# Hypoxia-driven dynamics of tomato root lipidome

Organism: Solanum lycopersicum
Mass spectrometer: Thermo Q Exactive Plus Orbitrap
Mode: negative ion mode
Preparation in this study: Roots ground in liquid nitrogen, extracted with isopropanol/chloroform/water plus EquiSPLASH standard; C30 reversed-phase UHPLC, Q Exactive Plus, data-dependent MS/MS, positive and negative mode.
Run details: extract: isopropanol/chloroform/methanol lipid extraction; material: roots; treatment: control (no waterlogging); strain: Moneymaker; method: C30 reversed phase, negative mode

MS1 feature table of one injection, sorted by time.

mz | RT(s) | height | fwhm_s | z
142.9278 | 1523 | 4.1e5 | 42 | -
973.7476 | 1523 | 2.4e5 | 6 | -
190.8797 | 1523 | 2.0e5 | 26 | -
131.9144 | 1523 | 2.0e5 | 42 | -
195.8789 | 1523 | 1.6e5 | 26 | -
112.9809 | 1523 | 1.5e5 | 23 | -
192.8779 | 1523 | 1.4e5 | 26 | 1
762.6235 | 1523 | 1.4e5 | 6 | -
118.9351 | 1523 | 1.4e5 | 42 | -
160.9901 | 1523 | 9.7e4 | 42 | -
236.9300 | 1523 | 8.5e4 | 26 | -
115.9149 | 1523 | 8.3e4 | 13 | -
218.8775 | 1524 | 7.9e5 | 40 | -
184.8890 | 1524 | 5.2e5 | 40 | -
159.8929 | 1524 | 4.1e5 | 40 | -
156.8938 | 1524 | 3.4e5 | 13 | -
113.0231 | 1524 | 2.3e5 | 26 | -
170.8323 | 1524 | 2.2e5 | 21 | -
334.8548 | 1524 | 1.7e5 | 42 | -
752.6775 | 1524 | 1.5e5 | 8 | -
330.8571 | 1524 | 1.2e5 | 42 | -
102.9306 | 1524 | 1.2e5 | 24 | -
335.8562 | 1524 | 1.1e5 | 44 | -
127.0387 | 1524 | 1.1e5 | 14 | -
163.8393 | 1524 | 9.3e4 | 19 | -
145.9256 | 1524 | 8.8e4 | 40 | -
115.9597 | 1524 | 8.2e4 | 35 | -
165.8364 | 1524 | 8.2e4 | 21 | -
189.8882 | 1526 | 3.3e5 | 40 | -
145.9301 | 1526 | 2.4e5 | 42 | -
842.6649 | 1526 | 1.9e5 | 6 | 1
338.8577 | 1526 | 9.9e4 | 40 | -
407.1688 | 1527 | 2.5e5 | 24 | 1
168.8353 | 1527 | 1.6e5 | 21 | -
163.0324 | 1527 | 8.0e4 | 19 | -
190.9277 | 1527 | 7.9e4 | 31 | -
183.0655 | 1527 | 7.6e4 | 470 | -
325.0589 | 1529 | 4.9e5 | 137 | -
172.8293 | 1529 | 1.1e5 | 21 | -
118.9315 | 1529 | 8.3e4 | 40 | -
194.8825 | 1529 | 7.9e4 | 26 | -
280.8984 | 1531 | 2.0e5 | 11 | -
197.9626 | 1531 | 1.9e5 | 11 | -
180.9723 | 1531 | 1.4e5 | 24 | -
943.7277 | 1531 | 1.3e5 | 11 | 1
342.8550 | 1531 | 1.2e5 | 23 | -
551.1988 | 1532 | 5.0e5 | 23 | 1
271.0161 | 1532 | 2.0e5 | 13 | -
210.9159 | 1532 | 1.5e5 | 26 | -
294.9504 | 1532 | 1.5e5 | 11 | -
844.7405 | 1532 | 1.3e5 | 6 | -
246.8522 | 1532 | 7.9e4 | 10 | -
111.0073 | 1532 | 7.4e4 | 8 | -
738.6624 | 1534 | 5.0e5 | 6 | 1
597.1888 | 1534 | 3.7e5 | 24 | 1
228.9055 | 1534 | 2.7e5 | 24 | -
869.6837 | 1534 | 1.9e5 | 8 | -
899.6983 | 1534 | 1.7e5 | 8 | 1
583.1365 | 1534 | 1.7e5 | 21 | -
643.1788 | 1534 | 1.6e5 | 23 | 1
241.8563 | 1534 | 1.0e5 | 19 | -
911.6983 | 1534 | 1.0e5 | 6 | -
248.8494 | 1534 | 9.6e4 | 10 | -
214.9088 | 1534 | 8.1e4 | 26 | -
873.6829 | 1535 | 4.5e5 | 8 | 1
146.9221 | 1535 | 2.5e5 | 23 | -
826.6337 | 1535 | 2.1e5 | 6 | -
112.9809 | 1535 | 1.4e5 | 8 | -
135.8936 | 1540 | 3.6e5 | 15 | -
754.6934 | 1540 | 2.3e5 | 8 | 1
132.8990 | 1540 | 1.6e5 | 16 | -
239.0595 | 1540 | 1.6e5 | 6 | -
195.9915 | 1540 | 1.4e5 | 10 | -
118.9229 | 1542 | 5.2e5 | 40 | -
722.4715 | 1542 | 4.6e5 | 10 | 2
200.8582 | 1542 | 2.7e5 | 40 | -
216.8534 | 1542 | 2.7e5 | 13 | -
309.1016 | 1542 | 8.7e4 | 10 | -
217.8535 | 1542 | 7.7e4 | 11 | -
100.9447 | 1542 | 7.5e4 | 39 | -
258.9008 | 1543 | 5.0e5 | 40 | -
118.9255 | 1543 | 2.6e5 | 44 | -
150.8885 | 1543 | 2.0e5 | 18 | -
259.9007 | 1543 | 1.4e5 | 19 | -
137.8906 | 1543 | 1.3e5 | 15 | -
187.9411 | 1543 | 1.1e5 | 13 | -
196.8539 | 1543 | 1.0e5 | 11 | -
201.8585 | 1543 | 7.6e4 | 19 | -
868.6800 | 1545 | 4.6e5 | 6 | 1
180.8586 | 1545 | 1.9e5 | 24 | -
216.8481 | 1545 | 1.1e5 | 24 | -
232.9310 | 1545 | 9.9e4 | 16 | -
186.8873 | 1547 | 3.5e5 | 40 | -
738.6628 | 1547 | 3.1e5 | 6 | 1
336.8557 | 1547 | 2.2e5 | 44 | -
198.8803 | 1547 | 1.3e5 | 40 | -
146.9265 | 1547 | 9.9e4 | 39 | -
182.8607 | 1547 | 8.1e4 | 19 | -
332.8550 | 1547 | 7.8e4 | 44 | -
156.8938 | 1548 | 3.7e5 | 27 | -
192.8897 | 1548 | 3.4e5 | 40 | -
134.9206 | 1548 | 1.1e5 | 10 | -
643.1791 | 1548 | 1.0e5 | 8 | 1
161.8885 | 1548 | 9.8e4 | 14 | -
128.9273 | 1548 | 9.4e4 | 40 | -
144.8966 | 1548 | 7.9e4 | 40 | -
226.9781 | 1550 | 7.9e5 | 13 | 1
551.1988 | 1550 | 5.3e5 | 10 | 1
597.1888 | 1550 | 3.2e5 | 8 | 1
112.9800 | 1550 | 1.6e5 | 18 | -
112.9454 | 1550 | 1.3e5 | 34 | -
784.7038 | 1550 | 1.2e5 | 6 | -
583.1363 | 1550 | 1.1e5 | 8 | -
127.0386 | 1550 | 8.1e4 | 6 | -
899.6983 | 1552 | 6.0e5 | 6 | 1
197.9625 | 1552 | 3.4e5 | 6 | -
280.8983 | 1552 | 2.4e5 | 6 | -
625.5136 | 1552 | 2.3e5 | 11 | 1
271.0161 | 1552 | 2.1e5 | 10 | -
294.9503 | 1552 | 1.7e5 | 6 | -
165.8364 | 1552 | 1.6e5 | 8 | -
241.8563 | 1552 | 1.2e5 | 8 | -
154.9726 | 1552 | 9.8e4 | 6 | -
183.8971 | 1552 | 9.2e4 | 13 | -
190.8586 | 1552 | 8.8e4 | 11 | -
112.9977 | 1552 | 8.7e4 | 15 | -
170.8323 | 1553 | 2.8e5 | 10 | -
146.9223 | 1553 | 2.7e5 | 21 | -
168.8353 | 1553 | 2.2e5 | 10 | -
163.8393 | 1553 | 2.0e5 | 8 | -
172.8291 | 1553 | 1.7e5 | 8 | -
243.8535 | 1553 | 8.2e4 | 8 | -
913.7144 | 1555 | 1.6e5 | 8 | 1
720.6519 | 1555 | 1.1e5 | 6 | -
708.6515 | 1556 | 2.0e5 | 6 | 1
856.6802 | 1556 | 9.9e4 | 8 | 1
127.0386 | 1556 | 7.8e4 | 8 | -
112.9804 | 1560 | 1.6e5 | 26 | -
239.0595 | 1560 | 1.0e5 | 6 | -
908.7115 | 1561 | 1.9e5 | 6 | -
112.9809 | 1561 | 1.5e5 | 11 | -
241.8563 | 1561 | 1.1e5 | 8 | -
246.8523 | 1561 | 1.1e5 | 6 | -
248.8493 | 1561 | 9.9e4 | 8 | -
551.1988 | 1563 | 7.9e5 | 6 | 1
597.1887 | 1563 | 4.7e5 | 6 | 1
197.9625 | 1563 | 4.0e5 | 6 | -
186.8873 | 1563 | 3.4e5 | 69 | -
164.8945 | 1563 | 2.4e5 | 71 | -
280.8983 | 1563 | 2.4e5 | 6 | -
294.9501 | 1563 | 2.2e5 | 5 | -
271.0161 | 1563 | 2.1e5 | 8 | -
180.9723 | 1563 | 2.1e5 | 8 | -
583.1367 | 1563 | 1.8e5 | 6 | -
643.1786 | 1563 | 1.3e5 | 8 | -
140.8987 | 1563 | 1.1e5 | 63 | -
154.9727 | 1563 | 9.0e4 | 8 | -
319.8728 | 1563 | 8.9e4 | 6 | -
251.8852 | 1563 | 8.9e4 | 8 | -
115.9150 | 1563 | 7.6e4 | 42 | -
407.1689 | 1564 | 1.9e5 | 66 | 1
330.8570 | 1564 | 1.3e5 | 60 | -
112.9462 | 1564 | 8.5e4 | 13 | -
161.8846 | 1566 | 8.6e4 | 68 | -
135.8936 | 1568 | 3.1e5 | 23 | -
723.4790 | 1568 | 2.5e5 | 11 | 2
200.8582 | 1568 | 1.9e5 | 31 | -
295.0064 | 1568 | 1.3e5 | 8 | -
187.9411 | 1568 | 1.3e5 | 13 | -
196.8538 | 1568 | 1.3e5 | 14 | -
134.0460 | 1568 | 1.1e5 | 1434 | -
190.8551 | 1568 | 7.7e4 | 23 | -
133.9224 | 1569 | 3.9e5 | 58 | -
258.9008 | 1569 | 3.5e5 | 29 | -
216.8534 | 1569 | 3.3e5 | 10 | -
195.9914 | 1569 | 2.2e5 | 8 | -
124.9901 | 1569 | 1.2e5 | 89 | -
193.8542 | 1569 | 9.7e4 | 14 | -
217.8535 | 1569 | 7.7e4 | 10 | -
118.9229 | 1571 | 5.4e5 | 31 | -
132.8990 | 1571 | 1.5e5 | 26 | -
112.9801 | 1571 | 1.4e5 | 15 | -
724.6826 | 1571 | 1.3e5 | 6 | -
232.9308 | 1571 | 1.3e5 | 21 | -
100.9447 | 1571 | 8.6e4 | 23 | -
882.6960 | 1573 | 6.3e5 | 6 | 1
137.8906 | 1573 | 1.2e5 | 27 | -
182.8559 | 1573 | 9.2e4 | 63 | -
971.7588 | 1574 | 9.8e4 | 6 | -
127.0386 | 1574 | 8.3e4 | 8 | -
768.7089 | 1576 | 1.3e5 | 8 | 1
113.0230 | 1577 | 2.2e5 | 32 | -
101.5255 | 1577 | 8.2e4 | 6 | -
887.6986 | 1579 | 4.0e5 | 6 | 1
134.9206 | 1579 | 9.7e4 | 74 | -
150.8885 | 1581 | 1.7e5 | 29 | -
333.8560 | 1582 | 1.4e5 | 29 | -
212.8453 | 1582 | 1.1e5 | 29 | -
127.0388 | 1582 | 9.8e4 | 23 | -
717.4789 | 1582 | 8.0e4 | 6 | -
